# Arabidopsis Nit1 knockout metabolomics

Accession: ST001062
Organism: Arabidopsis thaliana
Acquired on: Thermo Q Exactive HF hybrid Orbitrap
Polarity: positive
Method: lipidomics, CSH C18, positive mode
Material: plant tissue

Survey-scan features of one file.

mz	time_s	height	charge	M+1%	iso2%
421.311	402	6.7e5	-	-	-
217.195	402	6.5e5	-	-	-
395.368	402	5.8e5	-	-	-
543.493	402	5.3e5	1	34	-
625.499	402	4.9e5	1	45	-
308.208	402	4.9e5	-	-	-
196.161	402	4.9e5	-	-	-
395.295	402	4.7e5	1	38	-
423.326	402	4.6e5	-	-	-
287.201	402	4.6e5	-	-	-
679.619	402	4.2e6	-	-	-
480.515	402	3.7e6	1	36	5
697.630	402	1.4e6	-	-	-
580.546	402	1.0e6	1	42	8
892.686	402	2.6e6	1	62	19
870.704	403	4.1e6	1	55	17
236.074	404	9.4e5	-	-	-
816.649	404	6.5e5	1	46	-
708.652	404	5.4e5	1	66	-
692.599	404	4.9e5	1	61	-
812.619	404	2.0e6	1	56	-
419.353	404	1.9e6	1	32	-
698.632	404	1.2e6	1	35	-
137.123	404	7.5e5	-	-	-
137.127	404	4.4e5	-	-	-
700.604	404	4.3e5	1	50	-
425.802	404	4.3e5	2	68	-
236.168	405	2.3e6	-	-	-
576.537	405	1.9e6	1	37	13
531.478	405	1.5e6	1	33	-
695.614	405	1.1e6	1	44	-
886.693	405	9.5e5	1	50	-
730.651	405	8.3e5	1	52	-
553.461	405	5.9e5	1	36	-
165.128	405	5.6e5	-	-	-
850.597	405	5.3e5	1	49	-
575.517	405	5.1e5	-	-	-
882.644	405	4.4e5	1	54	-
907.596	407	1.8e6	1	65	23
591.497	407	1.9e6	1	37	9
586.541	407	1.5e6	1	40	6
551.504	407	8.3e5	1	45	-
891.541	407	5.8e5	1	83	-
131.163	409	1.7e6	-	-	-
456.421	409	5.3e5	1	30	-
751.639	409	9.7e5	1	45	-
209.081	409	8.7e5	-	-	-
791.632	409	8.3e5	1	50	-
786.676	409	6.8e5	1	74	26
753.617	410	5.4e5	1	66	13
829.657	410	4.7e5	1	52	15
553.441	410	4.4e6	1	44	10
758.223	410	3.6e6	1	74	57
693.566	410	1.7e6	1	43	15
748.661	410	1.4e6	1	57	15
688.610	410	6.5e5	1	56	-
800.656	410	4.6e5	1	52	16
612.557	411	3.1e6	1	50	9
617.513	411	2.9e6	1	42	8
552.433	411	8.6e5	-	-	-
233.113	412	5.5e5	-	-	-
784.662	412	1.0e6	1	61	-
789.617	412	5.3e5	1	64	-
922.291	412	5.0e5	-	-	-
750.628	412	4.2e5	-	-	-
842.665	413	2.4e6	1	53	-
664.625	413	2.3e6	1	43	-
894.620	413	2.1e6	1	42	15
191.107	413	1.3e6	1	17	-
686.607	413	1.2e6	1	42	-
550.630	413	7.0e5	1	54	-
916.603	413	6.4e5	1	55	28
680.622	413	6.1e5	1	28	-
1023.705	413	5.8e5	-	-	-
822.566	413	5.7e5	1	49	-
808.550	413	5.3e5	-	-	-
924.292	413	4.8e5	1	52	-
923.293	413	4.8e5	-	-	-
1002.754	413	4.7e5	1	53	12
732.667	413	3.0e6	1	49	-
737.622	414	1.7e6	1	50	-
714.657	414	1.0e6	1	51	19
638.609	415	2.3e6	1	43	11
660.592	415	1.3e6	1	39	12
848.582	415	1.3e6	1	56	-
679.620	415	1.1e6	-	-	-
675.607	415	5.0e5	1	36	-
424.794	415	1.8e6	2	45	-
617.603	415	7.3e5	1	61	17
857.628	416	1.1e6	1	59	20
191.071	416	6.1e5	-	-	-
682.636	416	5.7e5	1	59	-
704.618	416	4.5e5	1	60	-
869.559	417	1.6e6	1	58	-
413.267	417	1.5e6	1	29	4
850.676	417	1.5e6	1	59	61
828.694	417	9.0e5	1	64	16
656.620	417	7.6e5	1	46	-
668.620	417	5.5e5	-	-	-
812.618	417	5.1e5	1	55	27
678.603	417	4.9e5	-	-	-
690.602	417	5.6e5	-	-	-
805.613	417	5.4e5	1	56	23
669.624	417	4.4e5	-	-	-
411.786	418	7.3e5	2	69	-
188.055	418	6.7e5	-	-	-
214.074	418	6.4e5	-	-	-
887.570	418	1.4e6	1	60	20
901.549	418	1.7e6	1	60	25
923.531	418	4.4e5	1	78	28
226.952	419	4.4e5	-	-	-
129.102	419	5.0e5	-	-	-
160.076	420	4.5e5	-	-	-
664.588	421	4.7e6	1	43	11
669.544	421	4.0e6	1	50	13
258.098	421	7.1e5	-	-	-
648.537	421	6.5e5	1	37	-
721.612	421	4.3e5	1	52	-
826.633	423	4.7e6	1	53	14
821.680	423	1.6e6	1	52	18
494.530	423	1.1e6	1	41	-
848.617	423	1.1e6	1	63	-
156.113	423	9.9e5	-	-	-
281.165	423	7.7e5	-	-	-
906.702	423	5.4e5	1	65	-
882.644	423	4.4e5	1	56	-
1007.718	423	4.3e5	1	66	-
816.724	423	4.0e6	1	59	19
822.600	423	3.8e6	1	49	13
806.535	423	1.1e6	1	55	-
844.581	424	9.3e5	1	54	-
880.686	424	1.9e6	1	54	19
868.681	424	1.6e6	1	45	13
1049.712	424	4.2e5	1	77	-
858.704	425	1.5e6	1	44	16
144.175	425	5.4e5	-	-	-
679.619	426	1.0e6	1	55	20
737.622	426	7.2e5	1	59	-
789.616	426	2.6e6	1	54	-
750.627	426	1.0e6	1	22	-
1031.717	426	6.5e5	1	64	25
805.601	426	5.2e5	1	27	-
746.610	428	1.1e6	-	-	-
767.635	428	4.9e5	1	62	-
798.641	428	3.6e6	1	57	12
803.597	428	2.1e6	1	62	-
131.163	428	1.8e6	-	-	-
807.692	428	1.0e6	-	-	-
680.704	428	7.3e5	-	-	-
434.826	428	4.8e5	-	-	-
615.581	428	5.5e5	1	43	-
828.759	428	4.6e5	1	76	42
435.326	428	4.4e5	-	-	-
805.685	429	4.5e6	1	62	-
765.692	429	3.6e6	1	64	21
800.729	429	3.4e6	1	55	20
697.629	429	6.4e5	1	50	14
214.102	430	1.3e6	-	-	-
1057.733	431	4.9e5	1	80	38
664.588	431	4.8e5	1	52	-
845.628	431	1.3e6	1	61	22
350.255	431	8.0e5	-	-	-
688.623	431	5.7e5	1	45	-
470.436	432	3.1e6	1	31	3
818.226	432	5.2e5	1	72	58
425.802	432	1.3e6	2	48	-
840.673	433	2.2e6	1	65	20
666.640	433	1.4e6	1	52	-
810.676	433	6.7e5	1	62	-
764.636	433	5.9e5	-	-	-
896.674	433	5.8e5	1	58	-
886.654	433	4.8e5	-	-	-
1052.779	433	4.8e5	-	-	-
271.243	433	4.5e5	-	-	-
640.624	433	1.7e6	1	46	-
852.673	433	1.1e6	1	86	-
448.841	433	9.6e5	2	52	-
678.641	433	4.3e5	1	61	-
705.621	434	4.5e5	-	-	-
714.507	434	4.5e5	-	-	-
765.617	434	2.0e6	1	61	25
652.626	434	8.3e5	1	38	-
809.553	434	6.3e5	-	-	-
690.508	434	5.5e5	-	-	-
840.957	435	9.1e5	-	-	-
708.651	435	8.6e5	1	73	-
813.566	435	6.8e5	-	-	-
896.563	435	6.3e5	-	-	-
864.545	435	1.5e6	-	-	-
903.894	435	1.1e6	-	-	-
909.528	435	9.2e5	1	69	-
872.104	435	8.9e5	3	150	-
865.533	435	8.7e5	-	-	-
841.910	435	7.8e5	-	-	-
784.549	436	9.9e5	1	69	-
872.499	436	3.4e6	-	-	-
870.564	437	1.6e6	-	-	-
856.550	437	1.4e6	1	81	-
812.559	437	1.3e6	-	-	-
828.639	437	1.1e6	-	-	-
304.213	437	1.1e6	-	-	-
895.562	437	2.4e6	-	-	-
828.691	437	1.3e6	1	56	-
850.599	437	1.2e6	1	70	-
593.277	437	1.1e6	1	22	-
904.947	437	8.4e5	-	-	-
426.304	438	1.0e6	-	-	-
871.095	438	7.4e5	-	-	-
979.755	438	6.4e5	-	-	-
684.642	439	1.5e6	-	-	-
425.802	439	1.3e6	-	-	-
704.617	439	1.3e6	1	45	-
868.646	439	9.9e5	1	71	-
714.507	439	4.5e5	-	-	-
747.681	439	2.1e6	-	-	-
882.644	439	1.5e6	1	76	22
620.577	439	1.0e6	1	60	-
800.728	439	7.5e5	1	45	-
840.648	439	6.0e5	-	-	-
414.270	439	4.5e5	-	-	-
720.630	440	4.4e5	-	-	-
805.685	441	1.1e6	1	56	22
899.739	441	8.5e5	-	-	-
302.145	442	9.5e5	1	9	-
920.717	442	7.9e5	1	50	-
787.601	442	4.0e6	1	59	16
721.597	442	8.0e5	1	54	-
608.541	442	5.7e5	1	63	-
229.122	442	5.2e5	-	-	-
475.431	442	4.8e5	-	-	-
530.528	443	5.5e5	1	33	-
814.633	443	2.3e6	1	58	18
749.616	443	1.3e6	1	25	-
595.651	443	1.1e6	1	39	-
898.735	443	1.0e6	-	-	-
901.549	443	8.1e5	1	72	-
798.641	443	6.0e5	-	-	-
836.615	443	4.7e5	1	49	-
710.667	443	3.2e6	1	47	15
859.643	443	3.2e6	1	59	16
765.618	443	1.3e6	1	46	20
191.071	443	6.0e5	-	-	-
810.679	443	4.7e5	1	39	-
820.630	444	4.4e5	-	-	-
214.080	445	1.4e6	-	-	-
797.645	445	4.3e5	-	-	-
397.383	445	2.0e6	-	-	-
214.102	445	1.5e6	-	-	-
208.057	445	9.7e5	-	-	-
875.728	445	8.3e5	-	-	-
884.253	445	8.0e5	1	75	54
883.251	445	7.7e5	-	-	-
208.307	445	7.5e5	2	38	-
208.556	445	6.7e5	-	-	-
819.627	445	6.7e5	-	-	-
304.214	445	6.2e5	-	-	-
208.313	445	5.1e5	2	32	-
214.074	446	7.1e5	-	-	-
208.063	446	6.1e5	-	-	-
798.712	446	4.6e5	-	-	-
817.218	446	4.5e5	1	67	-
859.253	446	1.0e6	1	81	78
216.095	446	9.7e5	-	-	-
160.023	446	7.4e5	-	-	-
810.556	446	7.3e5	-	-	-
398.387	446	6.0e5	-	-	-
754.651	446	6.0e5	-	-	-
856.551	446	5.2e5	1	80	-
870.565	446	5.0e5	-	-	-
872.036	446	4.9e5	-	-	-
876.588	446	4.8e5	-	-	-
910.532	446	4.7e5	-	-	-
598.549	446	4.3e5	-	-	-
404.778	447	7.2e5	2	41	-
630.598	447	4.2e6	1	51	18
409.383	447	9.2e5	1	29	-
674.610	447	7.0e5	1	33	-
149.133	447	6.2e5	-	-	-
463.430	447	5.3e5	-	-	-
162.400	447	4.9e5	-	-	-
755.654	447	4.8e5	-	-	-
217.195	447	4.7e5	-	-	-
217.890	448	4.4e6	2	22	-
808.550	448	4.1e6	1	47	-
217.896	448	2.9e6	2	20	-
218.140	448	2.8e6	-	-	-
218.147	448	1.8e6	-	-	-
747.682	448	1.7e6	-	-	-
748.684	448	1.4e6	1	29	-
313.274	448	9.9e5	-	-	-
341.306	448	9.7e5	-	-	-
162.149	448	8.8e5	-	-	-
1000.758	448	8.7e5	1	63	-
597.546	448	8.6e5	-	-	-
909.528	448	8.5e5	-	-	-
341.321	448	7.5e5	-	-	-
681.604	448	6.9e5	-	-	-
477.446	448	6.6e5	-	-	-
162.153	448	6.5e5	-	-	-
593.277	448	5.6e5	-	-	-
690.508	448	5.0e5	-	-	-
191.180	448	5.0e5	-	-	-
657.582	448	4.6e5	-	-	-
395.368	448	4.5e5	-	-	-
716.641	448	1.9e6	1	55	-
543.493	448	5.2e5	-	-	-
573.488	448	4.8e5	-	-	-
214.102	448	1.4e6	-	-	-
214.034	448	4.5e5	-	-	-
640.588	449	7.7e5	1	40	-
144.175	449	5.3e5	-	-	-
1026.775	450	7.1e5	1	61	37
575.504	450	6.6e5	-	-	-
816.723	450	5.7e5	-	-	-
721.596	450	2.3e6	1	47	13
870.696	450	1.9e6	-	-	-
789.615	450	8.4e5	1	54	-
645.543	450	5.4e5	-	-	-
798.713	450	5.2e5	-	-	-
763.677	451	7.1e5	1	57	-
671.560	451	1.2e6	-	-	-
1007.719	451	4.8e5	1	81	28
666.604	452	1.6e6	1	47	9
692.657	452	1.1e6	1	52	-
620.577	453	3.1e6	1	45	11
672.563	453	4.7e5	-	-	-
680.599	453	1.7e6	1	52	-
647.460	453	7.7e5	-	-	-
646.593	453	6.1e5	1	56	-
714.639	453	5.8e5	-	-	-
688.623	454	3.7e6	1	43	11
214.106	455	6.1e5	-	-	-
744.594	455	5.2e5	1	52	-
780.630	456	1.3e6	1	61	-
747.682	456	1.2e6	1	58	13
684.651	456	1.2e6	1	59	10
878.707	456	9.1e5	1	49	-
706.634	456	7.4e5	1	59	9
856.726	456	6.3e5	1	61	12
785.586	456	4.9e5	-	-	-
414.270	456	4.6e5	-	-	-
805.684	456	1.1e6	1	51	16
171.149	456	4.6e5	-	-	-
696.651	456	4.3e5	1	52	-
131.163	457	1.9e6	-	-	-
425.802	457	6.0e5	-	-	-
413.267	457	1.9e6	-	-	-
324.217	457	1.3e6	1	24	-
682.614	457	6.7e5	1	42	-
692.620	457	5.9e5	-	-	-
697.575	457	4.6e5	1	62	-
226.952	457	4.6e5	-	-	-
847.644	459	2.2e6	1	57	23
671.560	459	5.3e5	1	61	-
1031.645	459	4.2e5	-	-	-
413.802	459	1.1e6	2	60	-
666.605	460	9.1e5	1	51	-
842.688	460	3.9e6	1	56	16
822.623	460	3.3e6	1	56	22
826.597	460	1.1e6	1	49	-
425.378	460	1.0e6	1	33	-
1000.759	460	9.2e5	1	56	-
383.368	460	8.5e5	-	-	-
670.615	460	8.1e5	1	37	-
407.368	460	7.7e5	1	34	-
899.606	460	7.5e5	1	69	-
635.577	460	7.0e5	1	44	-
716.641	460	6.9e5	1	52	-
653.588	460	6.7e5	1	58	-
1030.642	460	6.5e5	-	-	-
397.384	461	5.1e5	-	-	-
732.667	461	3.7e6	1	60	19
601.498	461	4.2e5	-	-	-
850.631	462	3.9e6	1	58	12
854.690	462	1.6e6	1	62	-
789.594	462	1.2e6	1	62	29
859.643	462	9.7e5	1	54	-
750.630	462	6.8e5	-	-	-
769.489	462	5.5e5	1	50	-
773.276	462	4.6e5	1	72	22
550.418	462	4.6e5	-	-	-
151.076	462	3.2e6	-	-	-
886.736	462	2.4e6	1	54	21
236.168	462	2.3e6	-	-	-
908.717	462	2.3e6	1	70	21
522.561	462	1.8e6	1	43	-
192.163	462	1.8e6	2	16	-
766.653	462	1.7e6	1	60	-
192.169	462	1.2e6	2	15	-
192.414	462	1.0e6	-	-	-
192.420	462	6.7e5	-	-	-
816.723	462	6.5e5	1	61	-
872.618	462	5.7e5	1	57	-
191.107	462	5.1e5	-	-	-
772.274	462	5.1e5	3	166	-
669.561	462	5.0e5	1	23	-
724.684	462	4.6e5	-	-	-
795.677	462	4.5e5	1	77	-
194.121	462	4.4e5	-	-	-
341.321	462	4.3e5	-	-	-
